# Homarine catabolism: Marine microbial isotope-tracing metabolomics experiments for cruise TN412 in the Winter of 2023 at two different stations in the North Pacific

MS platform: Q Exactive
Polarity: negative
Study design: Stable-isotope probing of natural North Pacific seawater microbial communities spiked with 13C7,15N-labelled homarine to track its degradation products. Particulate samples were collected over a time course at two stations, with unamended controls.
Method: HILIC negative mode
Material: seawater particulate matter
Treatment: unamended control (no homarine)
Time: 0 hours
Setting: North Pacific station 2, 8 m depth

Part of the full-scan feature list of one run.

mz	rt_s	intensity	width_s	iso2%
123.055	796	4.1e5	71	-
107.024	796	3.4e5	43	-
147.067	796	3.0e5	60	-
173.083	796	2.1e5	14	-
146.072	796	2.0e5	37	-
99.019	796	2.0e5	19	-
172.062	796	1.7e5	53	-
202.073	796	1.5e5	15	-
201.078	796	1.1e5	16	-
191.093	796	9.8e4	8	-
193.073	796	8.6e4	9	-
228.089	796	8.4e4	32	-
93.045	796	6.8e4	17	-
76.003	796	6.8e4	32	-
143.035	796	6.7e4	19	-
199.062	796	6.4e4	7	-
200.057	796	6.0e4	36	-
72.008	796	6.0e4	55	-
243.100	796	5.9e4	12	-
169.051	796	5.9e4	39	-
230.105	796	5.8e4	15	-
334.897	796	5.8e4	56	-
122.071	796	5.7e4	23	-
132.019	796	5.4e4	23	-
176.057	796	5.0e4	13	-
351.879	796	5.0e4	8	-
176.046	796	4.9e4	38	-
155.036	796	4.9e4	24	-
168.077	796	4.7e4	24	-
137.054	796	4.4e4	12	-
119.035	796	4.4e4	12	-
119.048	796	4.3e4	8	-
177.041	796	4.3e4	9	-
147.029	797	2.6e5	13	-
61.017	797	2.0e5	5	-
211.912	797	5.9e4	13	-
309.894	797	5.2e4	4	-
394.851	797	4.9e4	52	-
61.017	798	3.3e5	6	-
73.028	798	2.3e5	198	-
259.920	798	6.0e4	26	-
147.055	798	4.9e4	19	-
158.035	798	4.4e4	13	-
71.013	799	4.4e4	46	-
61.027	800	5.5e4	19	-
181.958	804	4.6e4	98	-
61.017	805	3.3e5	5	-
236.915	805	6.1e4	13	-
248.922	805	4.4e4	7	-
142.962	805	4.4e4	64	-
312.902	807	1.1e5	103	-
318.892	807	4.7e4	8	-
117.019	808	6.0e4	17	-
145.013	811	1.3e5	9	-
61.017	812	2.1e5	11	-
101.023	812	9.6e4	12	-
61.036	812	5.0e4	35	-
61.003	813	1.8e5	4	-
177.040	813	8.1e4	14	-
300.894	813	7.4e4	6	-
418.867	813	5.1e4	61	-
362.876	814	4.6e4	8	-
180.958	815	2.6e5	132	-
262.908	815	9.1e4	52	-
88.003	815	4.8e4	13	-
164.065	815	4.5e4	50	-
61.027	816	6.9e4	21	-
350.868	816	4.7e4	21	-
342.879	817	6.4e4	39	-
61.017	818	4.2e5	12	-
378.874	818	5.6e4	40	-
222.915	819	1.5e5	126	-
206.937	819	5.8e4	127	-
76.987	819	1.4e5	10	-
89.023	821	1.1e5	13	-
61.004	822	4.8e4	21	-
140.965	823	2.3e5	212	-
87.044	824	2.9e5	55	-
154.995	824	4.7e4	9	-
61.017	825	2.2e5	11	-
304.921	827	7.4e4	59	-
289.897	828	7.8e4	35	-
236.915	828	5.1e4	6	-
175.024	829	2.3e5	10	-
345.888	829	4.3e4	7	-
122.035	830	4.1e5	79	-
66.009	830	4.1e5	18	-
69.008	830	1.7e5	19	-
190.073	830	1.4e5	14	-
216.089	830	9.8e4	20	-
174.078	830	9.3e4	10	-
84.027	830	7.0e4	11	-
322.883	830	5.4e4	6	-
149.054	830	5.2e4	11	-
141.066	830	4.5e4	6	-
211.912	832	6.1e4	32	-
292.906	832	5.0e4	30	-
246.930	833	1.8e5	131	-
112.039	833	5.8e4	53	-
61.027	833	6.9e4	8	-
227.916	833	5.6e4	24	-
244.904	833	5.2e4	47	-
301.905	833	4.3e4	9	-
117.020	834	7.7e4	16	-
259.920	834	5.6e4	7	-
112.998	835	4.6e4	102	-
248.922	835	4.4e4	18	-
103.003	836	2.5e5	11	-
265.911	836	5.2e4	12	-
121.029	837	2.2e5	13	-
115.003	837	8.5e4	7	-
71.013	837	6.8e4	32	-
121.059	837	4.5e4	41	-
61.001	838	2.6e5	12	-
179.056	838	1.3e5	10	-
117.091	838	9.1e4	160	-
76.990	842	1.6e5	215	-
122.035	844	3.4e5	11	-
188.094	844	4.3e4	66	-
248.922	845	5.8e4	32	-
214.933	845	5.8e4	73	-
181.014	846	4.3e4	11	-
301.905	847	5.4e4	23	-
378.874	847	5.0e4	18	-
61.017	847	3.4e5	6	-
84.044	847	6.5e4	9	-
97.040	849	2.0e5	98	-
125.035	849	1.4e5	13	-
96.008	849	8.9e4	24	-
174.067	849	8.8e4	17	-
139.050	849	8.1e4	6	-
115.029	849	7.2e4	27	-
146.054	849	6.6e4	34	-
94.040	849	6.3e4	24	-
236.915	849	6.2e4	51	-
159.030	849	6.0e4	27	-
122.071	849	5.8e4	33	-
280.898	849	5.6e4	31	-
342.879	849	5.6e4	35	-
218.105	849	4.7e4	27	-
339.871	849	4.7e4	27	-
130.040	850	4.5e5	68	-
150.066	850	3.9e5	132	-
157.051	850	3.6e5	130	-
171.067	850	3.4e5	29	-
159.067	850	3.3e5	92	-
123.055	850	3.3e5	59	-
186.078	850	2.2e5	29	-
149.046	850	2.1e5	28	-
116.024	850	1.7e5	28	-
134.071	850	1.3e5	17	-
135.055	850	1.3e5	34	-
173.046	850	1.3e5	26	-
108.056	850	1.2e5	114	-
152.046	850	1.1e5	15	-
143.107	850	1.1e5	26	-
156.056	850	1.0e5	21	-
113.035	850	9.8e4	24	-
158.072	850	8.7e4	10	-
94.004	850	7.1e4	25	-
169.051	850	7.1e4	21	-
151.062	850	6.3e4	16	-
152.986	850	5.8e4	5	-
147.056	850	5.7e4	17	-
151.051	850	5.7e4	22	-
180.077	850	5.5e4	12	-
158.035	850	5.3e4	45	-
227.105	850	5.0e4	11	-
255.100	850	4.8e4	12	-
237.089	850	4.8e4	7	-
268.919	850	4.8e4	8	-
154.061	850	4.7e4	37	-
170.047	850	4.7e4	17	-
242.105	850	4.6e4	7	-
172.051	850	4.6e4	33	-
176.046	851	4.3e4	31	-
286.923	852	4.8e4	40	-
230.105	852	4.7e4	56	-
140.046	853	1.1e5	11	-
79.029	853	9.6e4	34	-
297.886	853	6.0e4	21	-
211.074	853	4.8e4	11	-
177.041	853	4.6e4	16	-
126.030	853	4.2e4	9	-
131.035	854	5.2e5	29	-
121.051	854	5.1e5	130	-
163.062	854	4.6e5	117	-
118.040	854	4.3e5	131	-
133.051	854	3.8e5	118	-
107.024	854	3.4e5	30	-
95.024	854	3.3e5	54	-
110.035	854	3.2e5	69	-
124.051	854	3.2e5	10	-
175.062	854	2.6e5	73	-
162.067	854	2.3e5	53	-
121.040	854	2.2e5	27	-
144.056	854	2.0e5	21	-
189.078	854	1.9e5	43	-
98.024	854	1.9e5	125	-
177.078	854	1.8e5	56	-
96.056	854	1.6e5	57	-
133.040	854	1.6e5	21	-
89.013	854	1.5e5	29	-
137.035	854	1.5e5	11	-
198.078	854	1.5e5	11	-
158.046	854	8.9e4	11	-
117.020	854	8.6e4	15	-
164.082	854	8.5e4	11	-
200.094	854	8.4e4	21	-
135.067	854	8.3e4	31	-
142.040	854	7.6e4	14	-
61.027	854	6.6e4	36	-
205.073	854	5.7e4	9	-
110.024	854	5.4e4	19	-
117.045	854	5.2e4	68	-
93.045	854	4.9e4	21	-
135.019	854	4.4e4	7	-
134.035	855	4.6e5	72	-
138.066	855	2.4e5	11	-
94.029	855	1.2e5	23	-
114.019	855	1.1e5	31	-
104.024	855	1.1e5	6	-
101.060	855	1.1e5	14	-
84.019	855	1.1e5	9	-
166.062	855	1.0e5	18	-
95.060	855	6.3e4	51	-
243.100	855	6.1e4	48	-
85.040	855	4.2e4	11	-
239.923	856	7.3e4	31	-
182.955	856	4.7e4	22	-
96.959	857	6.9e4	5	-
172.976	859	9.5e4	103	-
204.089	859	6.7e4	45	-
123.019	860	8.0e4	19	-
132.019	860	4.5e4	28	-
244.904	861	5.2e4	13	-
142.962	861	4.3e4	35	-
191.057	862	6.2e4	61	-
256.891	862	4.6e4	34	-
211.073	862	4.4e4	7	-
333.880	863	4.2e4	21	-
137.046	864	7.7e4	30	-
412.849	864	5.4e4	57	-
155.036	864	4.7e4	62	-
143.035	865	5.3e4	30	-
149.035	865	4.4e4	8	-
172.070	865	4.4e4	8	-
346.877	866	8.3e4	49	-
259.920	866	4.4e4	15	-
318.893	866	4.4e4	6	-
61.017	867	4.1e5	4	-
256.911	867	9.7e4	26	-
133.984	867	6.2e4	29	-
100.003	867	4.7e4	44	-
180.077	867	4.4e4	9	-
134.071	868	1.2e5	12	-
135.030	868	9.0e4	40	-
138.030	868	7.7e4	23	-
227.916	868	5.9e4	31	-
176.057	868	5.2e4	20	-
370.892	868	5.0e4	18	-
94.040	868	4.4e4	6	-
61.017	869	2.8e5	6	-
110.035	872	2.6e5	6	-
124.051	872	2.2e5	29	-
138.066	872	1.9e5	20	-
188.954	872	7.4e4	39	-
111.019	873	1.5e5	30	-
165.077	873	1.1e5	7	-
191.093	873	8.6e4	8	-
61.017	874	3.3e5	7	-
132.983	874	1.5e5	88	-
148.961	874	1.3e5	103	-
61.004	874	4.4e4	10	-
280.906	874	1.1e5	45	-
226.054	874	1.0e5	39	-
286.889	874	4.3e4	26	-
75.993	877	1.4e5	216	-
309.893	877	4.7e4	18	-
61.001	879	2.3e5	12	-
182.955	880	4.3e4	14	-
198.956	881	6.2e4	61	-
143.107	882	8.9e4	34	-
117.020	882	6.6e4	10	-
146.054	882	4.7e4	17	-
342.879	883	4.5e4	8	-
94.040	884	6.2e4	17	-
196.062	884	5.9e4	10	-
265.910	884	5.7e4	9	-
412.849	886	4.8e4	9	-
156.942	887	2.0e5	133	-
134.981	887	5.2e4	29	-
76.987	888	2.5e5	5	-
112.039	888	5.1e4	16	-
339.871	889	4.9e4	6	-
280.898	889	5.4e4	12	-
238.949	890	9.6e4	103	-
211.912	890	4.7e4	21	-
200.986	894	1.4e5	4	-
103.998	895	3.4e5	17	-
215.074	896	1.7e5	219	-
110.035	898	4.2e5	6	-
87.044	899	3.2e5	110	-
108.019	900	5.1e5	5	-
218.905	900	4.1e5	19	-
90.009	900	3.6e5	5	-
100.959	902	4.5e5	14	-
96.870	903	5.2e5	17	-
332.838	904	2.9e5	10	-
74.024	904	2.9e5	19	-
124.027	905	2.9e5	16	-
157.051	912	5.0e5	13	-
124.051	912	4.7e5	13	-
111.055	912	3.6e5	13	-
67.029	912	2.6e5	17	-
249.977	913	2.9e5	4	-
214.080	913	1.9e5	28	-
110.035	914	3.8e5	13	-
135.944	914	2.2e5	46	-
96.056	914	2.2e5	12	-
146.071	914	2.0e5	12	-
97.010	916	4.3e5	5	-
107.043	916	4.1e5	13	-
115.075	916	2.6e5	41	-
149.046	916	2.1e5	12	-
98.966	916	1.6e5	12	-
103.998	917	3.5e5	22	-
138.066	917	2.5e5	14	-
133.051	918	4.0e5	8	-
65.997	918	3.8e5	13	-
95.024	918	3.6e5	23	-
69.008	918	2.6e5	13	-
133.040	918	1.3e5	8	-
123.055	919	4.4e5	8	-
86.024	919	3.2e5	13	-
113.035	919	1.5e5	13	-
61.027	919	1.3e5	11	-
61.017	920	4.9e5	17	-
172.062	920	2.1e5	16	-
200.094	920	1.2e5	12	-
107.024	923	4.2e5	5	-
160.051	923	2.1e5	7	-
89.013	923	1.9e5	12	-
137.035	923	1.5e5	14	-
76.003	923	1.3e5	9	-
120.019	923	1.0e5	10	-
115.029	923	9.4e4	12	-
79.029	923	8.2e4	6	-
61.017	924	4.3e5	18	-
121.028	924	1.4e5	22	-
160.062	924	1.1e5	9	-
129.091	924	9.6e4	7	-
143.107	925	1.5e5	13	-
450.792	925	8.0e4	10	-
92.049	926	1.1e5	47	-
61.036	926	7.9e4	21	-
61.002	927	3.9e5	7	-
80.964	928	5.1e5	42	-
124.051	928	2.9e5	14	-
108.056	928	1.4e5	12	-
210.059	929	9.1e4	20	-
336.847	930	7.9e4	21	-
84.027	930	6.7e4	6	-
132.019	930	6.6e4	16	-
112.998	930	5.7e4	20	-
176.046	930	4.5e4	14	-
76.987	931	2.0e5	8	-
140.046	931	9.5e4	11	-
196.885	931	7.6e4	10	-
61.004	931	7.2e4	12	-
249.970	931	7.0e4	16	-
100.003	931	4.7e4	17	-
154.965	931	1.7e5	8	-
158.934	931	1.0e5	47	-
107.037	932	6.1e4	10	-
196.062	932	5.8e4	12	-
159.031	932	4.7e4	12	-
96.969	933	2.0e5	62	-
135.067	934	7.9e4	16	-
128.967	934	7.6e4	13	-
191.019	936	6.7e4	15	-
237.124	936	4.9e4	79	-
126.030	936	4.6e4	28	-
238.891	938	6.6e4	21	-
61.027	938	6.2e4	25	-
176.932	939	1.3e5	45	-
260.873	939	4.5e4	20	-
278.871	940	5.3e4	24	-
117.019	940	5.3e4	8	-
93.045	940	4.7e4	12	-
118.941	941	4.6e5	18	-
238.879	941	9.5e4	24	-
141.001	942	9.8e4	66	-
210.908	942	6.2e4	7	-
254.857	942	5.4e4	18	-
76.969	945	1.3e5	118	-
61.004	945	5.9e4	9	-
117.019	945	5.8e4	7	-
124.051	946	2.0e5	5	-
176.046	947	4.9e4	14	-
